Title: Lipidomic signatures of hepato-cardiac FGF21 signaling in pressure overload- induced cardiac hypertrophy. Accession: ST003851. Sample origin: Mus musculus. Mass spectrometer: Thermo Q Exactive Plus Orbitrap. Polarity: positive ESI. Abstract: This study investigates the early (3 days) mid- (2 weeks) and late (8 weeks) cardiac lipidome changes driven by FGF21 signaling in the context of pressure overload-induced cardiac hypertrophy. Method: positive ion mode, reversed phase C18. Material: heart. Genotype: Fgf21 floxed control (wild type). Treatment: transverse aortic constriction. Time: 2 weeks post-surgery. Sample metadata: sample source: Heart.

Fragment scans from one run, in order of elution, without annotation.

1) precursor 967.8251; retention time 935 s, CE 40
> 33 % | 88.1126
8–33 % | 89.1157

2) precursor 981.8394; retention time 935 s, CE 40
> 33 % | 102.1281
8–33 % | 85.1017, 103.1312

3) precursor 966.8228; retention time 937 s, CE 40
> 33 % | 88.1126

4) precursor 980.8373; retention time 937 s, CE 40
> 33 % | 102.1281
8–33 % | 85.1017

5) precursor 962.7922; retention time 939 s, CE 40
> 33 % | 88.1123, 67.0549, 81.0704, 79.0546, 91.0546, 376.0297, 492.3919, 165.8323, 113.1072, 174.1220

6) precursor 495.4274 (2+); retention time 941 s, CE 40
> 33 % | 495.4268, 102.0917
8–33 % | 283.2625, 311.2936, 123.1168, 81.0705, 340.3202, 368.3514, 84.0813
≤ 8 % | 540.4249

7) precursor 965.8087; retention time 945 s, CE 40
> 33 % | 74.0970, 949.8124, 463.4600, 569.6175, 529.0757, 88.1125, 759.2430, 209.7790, 181.7841, 119.9430

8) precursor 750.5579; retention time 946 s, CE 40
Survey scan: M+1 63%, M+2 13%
> 33 % | 88.1126

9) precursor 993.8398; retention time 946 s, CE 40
> 33 % | 88.1126
8–33 % | 89.1158
≤ 8 % | 71.0863

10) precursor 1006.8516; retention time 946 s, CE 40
> 33 % | 102.1281
8–33 % | 85.1017
≤ 8 % | 88.1126

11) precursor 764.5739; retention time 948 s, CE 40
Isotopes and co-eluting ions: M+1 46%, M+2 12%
> 33 % | 102.1280
8–33 % | 60.0817

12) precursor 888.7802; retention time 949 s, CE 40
> 33 % | 67.0550, 264.2683, 608.6017, 81.0702, 74.0971, 95.0855, 591.5118, 88.1123, 430.1476, 125.0004

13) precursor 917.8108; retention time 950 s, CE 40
> 33 % | 88.1125
8–33 % | 89.1158

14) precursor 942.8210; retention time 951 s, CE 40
> 33 % | 88.1126

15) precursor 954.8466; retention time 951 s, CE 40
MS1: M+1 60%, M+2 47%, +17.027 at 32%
> 33 % | 74.0971

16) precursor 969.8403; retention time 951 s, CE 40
> 33 % | 88.1125
8–33 % | 89.1157

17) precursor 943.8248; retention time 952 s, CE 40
> 33 % | 88.1125
8–33 % | 89.1157

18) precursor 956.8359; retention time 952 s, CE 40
> 33 % | 102.1280
8–33 % | 85.1017, 74.0971

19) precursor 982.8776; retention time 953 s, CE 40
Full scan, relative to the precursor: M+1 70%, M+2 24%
> 33 % | 102.1280
8–33 % | 85.1017

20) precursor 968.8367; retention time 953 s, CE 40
> 33 % | 88.1125

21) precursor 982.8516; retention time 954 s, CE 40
> 33 % | 102.1280
8–33 % | 85.1017

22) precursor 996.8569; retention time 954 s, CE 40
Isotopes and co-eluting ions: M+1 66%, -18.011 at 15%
> 33 % | 88.1125
8–33 % | 116.1071, 89.1158
≤ 8 % | 184.0732, 99.0806, 90.0918

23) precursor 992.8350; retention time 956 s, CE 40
> 33 % | 88.1126
≤ 8 % | 71.0861

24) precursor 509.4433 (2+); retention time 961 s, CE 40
> 33 % | 509.4410, 368.3510, 311.2935, 102.0917
8–33 % | 81.0704, 123.1169, 84.0812, 88.1127, 568.4548
≤ 8 % | 96.5875

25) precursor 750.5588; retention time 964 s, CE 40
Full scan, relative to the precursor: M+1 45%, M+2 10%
> 33 % | 88.1126

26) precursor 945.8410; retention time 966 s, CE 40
> 33 % | 88.1126
8–33 % | 89.1157

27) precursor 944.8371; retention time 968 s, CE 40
> 33 % | 88.1125

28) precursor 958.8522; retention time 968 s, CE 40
> 33 % | 102.1280
8–33 % | 85.1017
≤ 8 % | 74.0970

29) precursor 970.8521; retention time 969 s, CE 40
> 33 % | 88.1125

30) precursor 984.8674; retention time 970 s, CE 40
> 33 % | 102.1280
8–33 % | 85.1017
≤ 8 % | 184.0730

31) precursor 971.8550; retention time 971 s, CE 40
> 33 % | 88.1126
8–33 % | 89.1158
≤ 8 % | 71.0862

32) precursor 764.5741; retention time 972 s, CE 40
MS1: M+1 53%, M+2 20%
> 33 % | 102.1281
8–33 % | 60.0816

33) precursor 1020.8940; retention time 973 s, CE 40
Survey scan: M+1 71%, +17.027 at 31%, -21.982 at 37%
> 33 % | 88.1126

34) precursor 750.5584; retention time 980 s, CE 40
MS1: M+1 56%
> 33 % | 88.1125

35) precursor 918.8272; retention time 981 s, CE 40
> 33 % | 81.0704, 88.1127, 67.0549, 95.0862, 109.1013, 603.5245, 311.2354, 69.0705, 71.0862, 589.5598

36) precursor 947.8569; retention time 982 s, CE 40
> 33 % | 88.1125
8–33 % | 89.1158

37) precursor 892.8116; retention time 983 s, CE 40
> 33 % | 88.1126, 655.1755, 74.0971, 147.9653, 221.2456, 81.0703, 199.9796, 638.0016, 207.8227, 645.0512

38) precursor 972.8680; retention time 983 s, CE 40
> 33 % | 88.1125

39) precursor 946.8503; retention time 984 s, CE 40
> 33 % | 88.1126

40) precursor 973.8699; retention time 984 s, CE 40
> 33 % | 88.1126
8–33 % | 89.1157

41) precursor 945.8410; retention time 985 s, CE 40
> 33 % | 88.1126, 95.0865, 206.1403, 523.1933, 339.2871
8–33 % | 83.0865, 258.8470, 439.9282

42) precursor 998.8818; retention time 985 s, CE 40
> 33 % | 88.1125

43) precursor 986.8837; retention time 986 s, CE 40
> 33 % | 102.1281
8–33 % | 85.1017
≤ 8 % | 74.0971, 88.1126

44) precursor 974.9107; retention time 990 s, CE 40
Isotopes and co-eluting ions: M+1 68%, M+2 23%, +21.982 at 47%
> 33 % | 102.1280
8–33 % | 85.1017
≤ 8 % | 88.1126, 74.0970

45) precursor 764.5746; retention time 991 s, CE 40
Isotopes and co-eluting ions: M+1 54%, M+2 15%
> 33 % | 102.1281
8–33 % | 60.0816

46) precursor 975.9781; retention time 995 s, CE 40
> 33 % | 88.1126
≤ 8 % | 89.1158, 102.1281

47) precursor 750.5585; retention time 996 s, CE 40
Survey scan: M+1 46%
> 33 % | 88.1126

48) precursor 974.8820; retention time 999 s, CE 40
> 33 % | 88.1126
≤ 8 % | 71.0862

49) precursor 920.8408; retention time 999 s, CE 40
> 33 % | 88.1124, 81.0702, 575.5642, 95.0860, 620.5771, 67.0551, 299.0321, 240.8374, 102.1282

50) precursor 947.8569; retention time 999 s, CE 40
> 33 % | 88.1126, 81.0705, 751.6989, 939.8891, 180.0663, 944.1903, 453.9198, 463.5312, 403.6602

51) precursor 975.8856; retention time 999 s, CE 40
> 33 % | 88.1126
8–33 % | 89.1158

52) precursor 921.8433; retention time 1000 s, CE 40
> 33 % | 591.5687, 81.0705, 71.0861, 95.0859, 88.1125, 79.0547, 313.2516, 67.0547, 69.0703, 85.1019

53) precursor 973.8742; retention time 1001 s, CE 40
> 33 % | 88.1127
8–33 % | 962.6434, 447.7923, 448.7384, 301.6688, 443.7785, 89.9392

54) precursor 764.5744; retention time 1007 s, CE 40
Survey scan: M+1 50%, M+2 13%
> 33 % | 102.1280
≤ 8 % | 60.0816

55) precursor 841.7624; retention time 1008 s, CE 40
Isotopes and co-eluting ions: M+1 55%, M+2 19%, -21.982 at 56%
> 33 % | 841.7563
8–33 % | 102.1277, 88.1128, 696.5124, 295.2428, 165.9142, 108.0306, 380.1821, 560.6382, 140.1110

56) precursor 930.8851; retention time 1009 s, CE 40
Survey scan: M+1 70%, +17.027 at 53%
> 33 % | 631.5590, 633.5788, 81.0704, 95.0859, 603.5375, 67.0550, 629.5519
8–33 % | 88.1127, 687.4368, 601.5128

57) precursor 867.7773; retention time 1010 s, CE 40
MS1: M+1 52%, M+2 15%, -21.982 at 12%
> 33 % | 68.8969, 867.7731, 88.1125, 617.6262
8–33 % | 127.9399

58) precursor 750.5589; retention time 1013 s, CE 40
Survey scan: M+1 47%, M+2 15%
> 33 % | 88.1126

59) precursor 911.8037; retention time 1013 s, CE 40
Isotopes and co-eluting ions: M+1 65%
> 33 % | 911.7996
≤ 8 % | 81.0705, 627.5320, 95.0861, 67.0550, 109.1017, 71.0863, 83.0860, 69.0706, 629.5480

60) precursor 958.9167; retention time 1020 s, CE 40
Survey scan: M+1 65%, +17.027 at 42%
> 33 % | 659.5977, 81.0703, 95.0860, 67.0549, 661.6109, 601.5134, 102.1278, 631.5648, 109.1012, 69.0704
